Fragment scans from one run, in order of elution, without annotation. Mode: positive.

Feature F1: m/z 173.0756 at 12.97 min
<mz_values>106.9465 130.0386 130.0588 133.9260 134.0542 151.9340 173.0766</mz_values>
<intensity_values>7 12 8 6 7 5 100</intensity_values>

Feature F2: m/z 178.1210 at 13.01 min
<mz_values>104.9587 135.9245 138.0701 152.1139 153.9307 178.1185</mz_values>
<intensity_values>8 7 11 8 5 100</intensity_values>

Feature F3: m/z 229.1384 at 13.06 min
<mz_values>130.9662 148.0846 149.0698 163.9603 183.0191 184.8871 186.9681 189.1109 211.1070 211.1402 229.1363</mz_values>
<intensity_values>5 13 5 10 5 20 9 10 7 6 100</intensity_values>

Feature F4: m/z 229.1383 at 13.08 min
<mz_values>92.9451 119.9776 130.0812 159.9747 184.8899 186.9779 190.1215 205.7661 229.1366</mz_values>
<intensity_values>8 8 7 8 13 4 7 13 100</intensity_values>

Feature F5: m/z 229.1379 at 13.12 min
<mz_values>129.9713 132.9622 146.9577 160.9138 165.9457 181.9713 184.1296 184.8882 186.9766 189.1037 190.8989 208.9037 229.1394</mz_values>
<intensity_values>8 10 5 8 6 5 6 5 12 7 6 5 100</intensity_values>

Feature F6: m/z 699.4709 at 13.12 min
<mz_values>80.9469 119.0841 267.8462 313.2759 339.2818 357.9016 359.0191 364.2768 457.2627 561.5175 641.5102 642.5018 647.4749 647.9849 655.4701 669.4855 671.5098 686.5831 697.4281 697.4844 697.5560 699.4644</mz_values>
<intensity_values>69 16 12 21 28 17 14 16 13 16 84 35 15 14 17 14 16 15 29 18 17 100</intensity_values>

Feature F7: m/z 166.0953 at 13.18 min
<mz_values>124.0861 125.0845 126.0760 148.0909 166.0933</mz_values>
<intensity_values>41 15 5 12 100</intensity_values>

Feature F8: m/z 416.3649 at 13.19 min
<mz_values>80.9477 85.1006 90.9758 122.0481 137.0609 145.0116 150.0630 151.0448 151.0719 152.0748 164.0779 171.1360 177.0896 191.1082 261.1821 333.2729 348.0286 355.2443 361.0527 397.7417 399.2115 416.3638</mz_values>
<intensity_values>7 7 9 12 8 8 7 13 29 7 8 7 8 9 12 7 9 8 7 7 6 100</intensity_values>

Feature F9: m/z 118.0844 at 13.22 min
<mz_values>76.9337 118.0837</mz_values>
<intensity_values>8 100</intensity_values>

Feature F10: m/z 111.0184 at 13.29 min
<mz_values>78.9992 79.9962 88.0036 89.0016 97.0093 98.8829 109.0179</mz_values>
<intensity_values>50 28 29 18 100 20 31</intensity_values>

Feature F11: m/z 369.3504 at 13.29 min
<mz_values>90.9734 109.0976 135.1201 147.1015 151.1478 161.1341 188.8913 205.1849 209.0755 215.1766 243.2070 258.2193 291.1551 292.1491 322.7932 325.0880 329.8895 338.9974 349.3130 357.7204 367.1996 369.3460</mz_values>
<intensity_values>10 11 12 18 32 10 9 14 11 12 17 10 13 10 9 11 12 17 11 11 25 100</intensity_values>

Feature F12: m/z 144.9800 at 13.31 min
<mz_values>104.0452 117.9616 121.9652 123.9620 129.9641 131.9613 144.9795</mz_values>
<intensity_values>13 7 100 10 4 18 92</intensity_values>

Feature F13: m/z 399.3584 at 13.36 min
<mz_values>79.0554 95.0828 109.0641 133.9701 149.1353 171.0345 184.8844 185.8875 186.8866 190.9010 240.8650 245.1897 249.0694 271.9812 287.2030 295.1187 319.2219 353.3134 358.8001 379.0102 381.3421 381.3679</mz_values>
<intensity_values>83 60 36 66 57 68 91 60 47 100 40 38 51 43 40 40 34 45 49 40 34 45</intensity_values>

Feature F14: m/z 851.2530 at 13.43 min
<mz_values>167.0543 223.0645 224.0639 225.0440 266.9932 281.0513 285.0105 286.0110 299.0616 300.0616 355.0669 356.0696 357.0639 359.0282 371.0989 372.1030 373.0948 429.0921 430.0878 445.1231 446.1192 851.2560</mz_values>
<intensity_values>16 34 25 16 15 26 51 17 58 18 100 32 40 37 82 27 14 28 14 23 26 16</intensity_values>

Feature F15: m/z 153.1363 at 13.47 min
<mz_values>115.9653 137.0928 153.1351</mz_values>
<intensity_values>7 7 100</intensity_values>

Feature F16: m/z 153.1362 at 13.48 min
<mz_values>110.0701 112.9090 126.0631 135.0869 153.1369</mz_values>
<intensity_values>5 4 8 4 100</intensity_values>

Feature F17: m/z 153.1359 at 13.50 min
<mz_values>97.0719 111.0536 136.0295 153.1368</mz_values>
<intensity_values>5 9 7 100</intensity_values>

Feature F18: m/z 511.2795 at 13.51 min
<mz_values>89.0583 123.0780 135.0203 142.9156 142.9373 144.9283 148.9328 191.9006 212.0373 228.9802 263.2746 267.2639 271.2730 272.2729 282.2699 306.0504 329.6964 362.1759 421.0406 442.4501 504.9208 508.3196</mz_values>
<intensity_values>5 7 6 12 100 7 8 5 6 5 9 5 5 5 12 6 7 7 4 5 4 10</intensity_values>

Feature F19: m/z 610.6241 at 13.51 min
<mz_values>97.0693 164.9176 189.1573 214.0545 281.2897 282.2757 283.2826 299.2986 309.3350 310.3086 311.3106 327.3342 352.1980 397.2299 562.4267 564.4384 565.5665 566.5729 569.2563 607.4550 608.4713 608.7351</mz_values>
<intensity_values>5 5 5 5 8 31 13 12 5 37 10 13 5 5 8 5 100 26 5 18 8 8</intensity_values>

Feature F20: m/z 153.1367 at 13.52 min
<mz_values>117.0399 133.9266 134.0714 153.1371</mz_values>
<intensity_values>7 3 7 100</intensity_values>

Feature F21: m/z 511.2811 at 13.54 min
<mz_values>133.0834 142.9383 144.9343 146.9357 160.9479 175.1476 222.9770 225.1171 259.0614 273.9696 306.8708 325.2092 340.2332 343.0313 353.2663 386.9851 417.8951 429.3366 504.8164 509.2765 509.4984 511.2754</mz_values>
<intensity_values>14 100 12 14 32 11 11 12 14 14 7 16 8 8 8 8 15 11 8 10 7 40</intensity_values>

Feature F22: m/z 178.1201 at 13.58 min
<mz_values>119.0467 136.1060 143.9449 161.1050 178.1185</mz_values>
<intensity_values>9 6 12 12 100</intensity_values>

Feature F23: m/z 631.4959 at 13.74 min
<mz_values>216.1365 226.1003 229.1393 250.0632 362.1574 362.1916 418.2515 419.2547 474.2299 474.3122 475.3140 475.3441 530.3737 531.3815 584.4932 586.4398 587.4426 588.4554 628.0894 628.7552 629.3466 629.5131</mz_values>
<intensity_values>8 6 10 12 6 25 37 15 7 81 16 11 46 17 9 100 41 12 10 8 7 19</intensity_values>

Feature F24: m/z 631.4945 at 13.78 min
<mz_values>127.0737 227.0997 324.1954 362.1963 418.2371 418.2628 453.3542 474.3143 475.3242 530.3811 531.3793 560.5043 586.4384 587.4310 588.4539 628.0711 628.4161 628.6582 628.7534 629.0780 629.4495 629.5005</mz_values>
<intensity_values>9 10 12 11 17 20 11 41 14 24 23 29 100 66 13 57 59 11 50 17 17 37</intensity_values>

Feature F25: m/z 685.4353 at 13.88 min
<mz_values>80.9492 124.1142 179.1745 232.2483 239.2393 244.2822 255.2129 282.2280 313.2667 339.0367 409.2137 493.3323 496.3326 551.6679 628.9143 666.6107 673.3522 681.2715 682.6526 683.4798 683.6099 685.4408</mz_values>
<intensity_values>2 1 2 1 2 2 2 2 3 2 3 2 2 2 2 2 2 2 2 2 2 100</intensity_values>

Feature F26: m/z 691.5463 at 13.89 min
<mz_values>80.9478 216.9290 226.9469 325.2141 327.2921 353.2635 361.2672 364.8837 383.2543 417.2209 458.3004 517.3413 582.4617 613.9626 629.5385 633.5004 688.4205 689.1493 689.4318 689.5042 689.7384 691.5529</mz_values>
<intensity_values>2 2 3 2 2 3 2 2 2 2 3 2 2 2 2 2 2 2 3 2 2 100</intensity_values>

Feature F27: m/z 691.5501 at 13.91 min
<mz_values>98.0752 189.1649 280.0830 312.2082 353.2628 354.2655 361.2685 375.2211 380.7439 409.2714 454.9816 519.2511 553.4711 620.4227 629.5197 645.5278 647.4494 688.4641 688.6277 689.4306 689.4789 691.5530</mz_values>
<intensity_values>2 2 2 2 3 2 3 2 2 2 2 2 2 2 2 2 3 3 3 4 3 100</intensity_values>

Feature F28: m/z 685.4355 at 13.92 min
<mz_values>190.9021 209.1073 247.2454 253.0987 273.1744 310.3053 313.2729 345.2180 365.2828 378.8838 451.7946 480.8105 552.3289 555.0667 608.3885 629.4952 629.5347 644.3934 664.4795 682.6382 683.4338 685.4354</mz_values>
<intensity_values>1 1 1 1 1 1 1 1 1 1 1 1 1 1 1 1 1 1 2 1 1 100</intensity_values>

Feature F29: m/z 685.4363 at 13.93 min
<mz_values>117.0912 127.1471 131.0327 186.0708 268.9266 347.1581 349.2370 387.7378 402.0102 513.0093 629.3657 650.3176 665.4703 666.4783 668.8912 682.2085 682.4653 682.5561 682.6276 683.1194 683.4282 685.4371</mz_values>
<intensity_values>1 2 2 2 2 2 1 2 2 2 2 2 2 2 2 2 2 1 4 2 2 100</intensity_values>

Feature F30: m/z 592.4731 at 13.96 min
<mz_values>90.9687 188.1056 190.1188 202.1225 262.1190 295.1094 303.1625 378.1999 386.9743 474.3033 546.3835 548.4121 548.9831 576.4006 576.4408 577.4470 589.1672 589.3942 589.4921 590.3733 590.4556 592.4724</mz_values>
<intensity_values>4 7 4 11 5 4 4 5 4 5 4 5 4 9 31 30 4 5 5 9 10 100</intensity_values>

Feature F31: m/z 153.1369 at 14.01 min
<mz_values>85.0780 95.0824 112.1028 153.1362</mz_values>
<intensity_values>8 5 7 100</intensity_values>

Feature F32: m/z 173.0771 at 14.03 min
<mz_values>130.0583 133.9287 173.0778</mz_values>
<intensity_values>22 7 100</intensity_values>

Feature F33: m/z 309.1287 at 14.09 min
<mz_values>107.9631 141.1409 176.0296 184.8874 209.1133 225.0691 242.9382 251.0534 251.1507 260.8419 267.0873 307.1963 309.1328</mz_values>
<intensity_values>13 11 7 8 12 11 15 9 8 11 13 7 100</intensity_values>

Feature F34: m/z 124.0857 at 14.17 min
<mz_values>83.0615 96.0404 107.0582 108.0588 115.9655 124.0851</mz_values>
<intensity_values>1 1 1 1 1 100</intensity_values>

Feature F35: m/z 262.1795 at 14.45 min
<mz_values>80.9426 157.1089 159.1148 189.0855 216.1905 220.1675 220.8622 234.1427 237.9861 243.8922 245.1529 262.1766</mz_values>
<intensity_values>10 8 6 8 6 17 8 11 10 5 11 100</intensity_values>

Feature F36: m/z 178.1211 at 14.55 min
<mz_values>119.0476 121.0384 135.9862 137.1089 138.0692 149.1059 161.0825 163.1104</mz_values>
<intensity_values>100 88 55 70 82 48 58 55</intensity_values>

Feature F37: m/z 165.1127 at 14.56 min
<mz_values>77.0352 117.0677 121.9720 124.0843 125.0760 146.0913 148.0856 165.1109</mz_values>
<intensity_values>10 16 5 23 16 9 14 100</intensity_values>

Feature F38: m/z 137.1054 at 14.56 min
<mz_values>109.0712 114.0686 122.0845 137.1051</mz_values>
<intensity_values>13 20 19 100</intensity_values>

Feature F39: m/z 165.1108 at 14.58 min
<mz_values>83.0607 84.0793 106.0662 110.0727 119.9712 121.0738 123.0863 124.0846 125.0826 136.0803 148.0637 148.0901 149.0784 165.1102</mz_values>
<intensity_values>13 16 13 10 10 9 7 18 16 7 9 19 13 100</intensity_values>

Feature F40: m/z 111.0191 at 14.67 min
<mz_values>78.9994 83.9977 88.0045 89.0038 97.0090 98.0055 100.0126 106.0134 109.0209 111.0184</mz_values>
<intensity_values>11 5 63 16 100 19 27 32 7 6</intensity_values>

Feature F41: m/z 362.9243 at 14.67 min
<mz_values>90.9765 131.0694 144.9460 145.0008 158.9606 172.9104 184.8860 190.9218 216.9186 226.9509 239.2376 279.8545 282.1041 296.9042 301.8997 303.2727 319.8069 338.8567 339.8054 361.1395 361.1746 361.3358</mz_values>
<intensity_values>55 13 8 8 33 13 13 20 9 100 10 8 10 8 10 8 10 24 10 11 16 11</intensity_values>

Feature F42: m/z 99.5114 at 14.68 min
<mz_values>74.9365 83.9992 87.0032 88.0028 89.0020 94.9414 96.0316 97.0079 98.0065</mz_values>
<intensity_values>6 9 12 100 20 6 5 62 31</intensity_values>

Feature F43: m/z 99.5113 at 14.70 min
<mz_values>74.9374 78.9983 87.0033 88.0035 89.0014 92.9442 96.0052 97.0079 98.0059</mz_values>
<intensity_values>5 18 16 52 11 5 6 100 19</intensity_values>

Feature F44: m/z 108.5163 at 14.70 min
<mz_values>77.0024 77.9978 79.0015 81.0506 82.9957 87.0024 87.0520 88.0112 89.0026 96.0097 97.0078 97.9642 97.9987 98.0142 98.0592 98.9520 107.0154</mz_values>
<intensity_values>17 44 19 12 46 100 8 18 14 44 40 14 14 62 6 19 11</intensity_values>

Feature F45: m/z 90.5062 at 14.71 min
<mz_values>77.9985 78.9989 79.9967 87.0035 88.0035 89.0010</mz_values>
<intensity_values>9 12 5 55 100 12</intensity_values>

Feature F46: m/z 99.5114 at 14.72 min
<mz_values>74.9368 77.9992 78.9991 87.0033 88.0040 89.0022 90.9466 96.0093 97.0087 98.0069</mz_values>
<intensity_values>6 6 8 39 54 11 4 18 100 14</intensity_values>

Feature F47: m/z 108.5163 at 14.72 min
<mz_values>77.0025 77.9984 82.9980 86.0072 87.0042 88.0052 96.0092 97.0086 98.0148 99.9467</mz_values>
<intensity_values>8 16 8 14 100 6 38 5 7 4</intensity_values>

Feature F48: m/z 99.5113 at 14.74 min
<mz_values>77.9980 79.0012 79.0173 87.0036 88.0026 89.0027 96.0075 97.0096 98.0107</mz_values>
<intensity_values>15 9 7 100 14 17 57 53 11</intensity_values>

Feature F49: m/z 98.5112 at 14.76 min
<mz_values>77.9987 78.9983 87.0030 88.0041 89.0016 90.9493 95.0106 96.0083 97.0091</mz_values>
<intensity_values>7 9 100 21 4 14 8 97 48</intensity_values>

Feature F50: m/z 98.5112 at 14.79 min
<mz_values>77.9979 78.9999 87.0034 88.0043 90.9476 95.0073 96.0077 97.0087</mz_values>
<intensity_values>31 5 100 30 11 7 59 11</intensity_values>

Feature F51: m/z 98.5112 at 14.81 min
<mz_values>77.9980 79.0017 86.0048 87.0034 88.0041 90.9464 95.0104 96.0092 97.0105</mz_values>
<intensity_values>19 4 20 100 7 5 7 58 21</intensity_values>

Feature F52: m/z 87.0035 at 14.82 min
<mz_values>75.0123 76.9994 84.0140 87.0040</mz_values>
<intensity_values>49 43 100 85</intensity_values>

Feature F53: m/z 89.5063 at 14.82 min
<mz_values>77.9989 86.0064 87.0035</mz_values>
<intensity_values>14 7 100</intensity_values>

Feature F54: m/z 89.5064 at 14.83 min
<mz_values>77.9991 86.0060 87.0037</mz_values>
<intensity_values>15 5 100</intensity_values>

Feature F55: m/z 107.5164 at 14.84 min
<mz_values>75.0098 77.0023 84.0159 86.0064 86.0260 87.0052 89.9378 89.9915 93.0180 95.0100 95.0284 96.0048 98.0153 98.9501</mz_values>
<intensity_values>10 16 11 100 13 28 9 12 56 50 14 16 14 19</intensity_values>

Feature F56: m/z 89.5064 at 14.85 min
<mz_values>77.9989 86.0057 87.0037</mz_values>
<intensity_values>12 9 100</intensity_values>

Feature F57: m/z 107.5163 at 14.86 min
<mz_values>77.0008 78.0011 84.0177 86.0073 87.0026 90.9492 93.0188 95.0109 97.0262 98.0136 99.9452</mz_values>
<intensity_values>21 6 15 100 26 7 17 35 5 7 4</intensity_values>

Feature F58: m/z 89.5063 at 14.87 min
<mz_values>77.9984 86.0060 87.0036</mz_values>
<intensity_values>14 7 100</intensity_values>

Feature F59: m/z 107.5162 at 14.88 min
<mz_values>75.0104 77.0003 78.0006 79.0751 81.9992 84.0124 86.0061 86.9978 93.0195 94.0240 95.0099 96.0103 97.9532 99.9473 102.0254 105.0312</mz_values>
<intensity_values>10 21 7 6 8 15 100 10 67 13 82 16 7 8 8 16</intensity_values>

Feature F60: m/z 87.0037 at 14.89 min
<mz_values>75.0077 76.0077 77.0015 82.0006 82.9816 84.0170 85.0100 87.0025</mz_values>
<intensity_values>26 26 100 52 16 27 21 50</intensity_values>

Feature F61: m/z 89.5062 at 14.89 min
<mz_values>77.9987 86.0062 87.0035</mz_values>
<intensity_values>15 12 100</intensity_values>

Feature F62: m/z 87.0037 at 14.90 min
<mz_values>76.9998 84.0141 85.0053</mz_values>
<intensity_values>23 100 19</intensity_values>

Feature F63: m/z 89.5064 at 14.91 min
<mz_values>77.9986 86.0068 87.0037</mz_values>
<intensity_values>14 7 100</intensity_values>

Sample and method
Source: Mus musculus
MS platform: maXis
Preparation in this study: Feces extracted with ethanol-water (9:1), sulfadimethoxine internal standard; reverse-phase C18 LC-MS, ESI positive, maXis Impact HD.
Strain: C57Bl/6
Time: 11 months
Antibiotics: none
Extract: ethanol-water (9:1)
Health: NASH,lean, adenomas
Genotype: wild type
Treatment: normal chow diet
Method: reverse phase C18, ESI positive, maXis Impact HD
Material: feces
Project: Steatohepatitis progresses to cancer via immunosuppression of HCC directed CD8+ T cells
